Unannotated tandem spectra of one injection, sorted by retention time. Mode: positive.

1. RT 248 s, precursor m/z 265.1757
peak_mz	93.0620	105.0355	120.0680	128.0740	129.0170	136.9280	170.0503	177.0737	190.9522	201.0930	203.0684	205.0207	219.0111	233.0392	241.0319	241.1177	251.0639	252.1179	261.0689	265.1778
intensity	17	10	6	10	7	9	4	8	7	8	9	9	13	9	5	12	7	6	6	100

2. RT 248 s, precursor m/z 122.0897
peak_mz	79.0444	103.0501	105.0634	106.0661	122.0894
intensity	3	3	100	11	21

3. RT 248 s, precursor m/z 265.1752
peak_mz	120.0745	146.0859	154.9877	179.0094	197.9688	221.0191	225.0793	226.0445	236.0849	245.1600	249.1473	250.1304	265.1722
intensity	8	11	9	11	7	7	8	7	11	6	5	11	100

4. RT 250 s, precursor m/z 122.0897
peak_mz	78.0340	79.0463	80.0492	98.0062	103.0470	104.9886	105.0222	105.0629	106.0663	122.0885
intensity	3	2	4	3	4	2	3	100	18	29

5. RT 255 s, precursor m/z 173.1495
peak_mz	75.0339	81.0599	83.0409	84.9499	89.0516	92.0423	95.0751	97.0549	97.0722	97.0952	103.0675	104.0672	111.1116	117.0838	130.0778	131.0993	132.0948	133.0457	149.9368	154.0826	161.0346	173.1474
intensity	17	9	9	8	15	12	6	13	7	9	75	10	8	8	7	9	11	7	14	13	11	100

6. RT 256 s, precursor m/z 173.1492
peak_mz	75.0357	81.0609	83.0730	84.9486	85.0960	86.9849	89.0523	90.0551	92.8879	95.0771	97.0429	101.0548	103.0688	107.0605	111.0828	117.0832	130.0761	137.1197	149.9377	150.9817	153.1227	173.1493
intensity	15	14	8	11	9	7	57	9	15	7	12	15	29	11	9	9	7	11	9	8	12	100

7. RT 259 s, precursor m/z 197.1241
peak_mz	84.9493	100.0691	123.9872	124.1121	131.9645	134.0115	141.1322	151.1344	154.0661	169.1287	181.1154	197.1253
intensity	10	5	5	8	5	11	7	8	16	12	12	100

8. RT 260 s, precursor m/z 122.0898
peak_mz	99.9363	102.0181	103.0447	105.0622	106.0672	110.0247	122.0888
intensity	3	3	8	100	10	2	24

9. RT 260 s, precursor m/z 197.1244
peak_mz	84.9510	98.0523	113.0621	115.9491	121.9596	125.1069	131.9821	136.0420	136.9436	140.9486	147.0283	153.0152	154.0683	154.9488	155.0757	157.0131	166.0646	174.9623	181.0489	181.1371	190.9601	197.1259
intensity	12	9	8	7	7	6	7	8	6	7	6	6	7	4	9	5	4	10	9	11	6	100

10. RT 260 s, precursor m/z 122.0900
peak_mz	97.9864	105.0321	105.0620	106.0671	122.0896
intensity	2	5	100	11	22

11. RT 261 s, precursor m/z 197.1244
peak_mz	85.0897	98.0430	100.0691	120.9663	124.1059	126.0471	135.1152	143.9693	144.9550	152.9439	154.0650	157.0907	169.1287	169.9864	197.1248
intensity	5	5	4	4	4	7	6	6	7	5	10	4	18	6	100

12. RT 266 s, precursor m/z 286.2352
peak_mz	86.0511	86.0879	87.0908	95.0793	114.0648	116.0747	132.0962	133.0976	134.1028	155.1365	166.8974	222.9738	231.0849	240.2253	241.9324	243.0828	243.1299	244.1441	250.1252	257.1276	258.9241	263.0902
intensity	9	94	19	16	7	7	100	13	6	17	6	7	6	11	9	8	9	10	7	7	7	6

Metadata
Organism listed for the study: Homo sapiens
MS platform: maXis
Material: culture supernatant
Medium: tryptic soy broth
Strain: Escherichia coli MS 119-7
Method: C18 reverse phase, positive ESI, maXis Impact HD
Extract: SPE, 100% methanol elution
Setting: aerobic
Title: HMP cultures full set
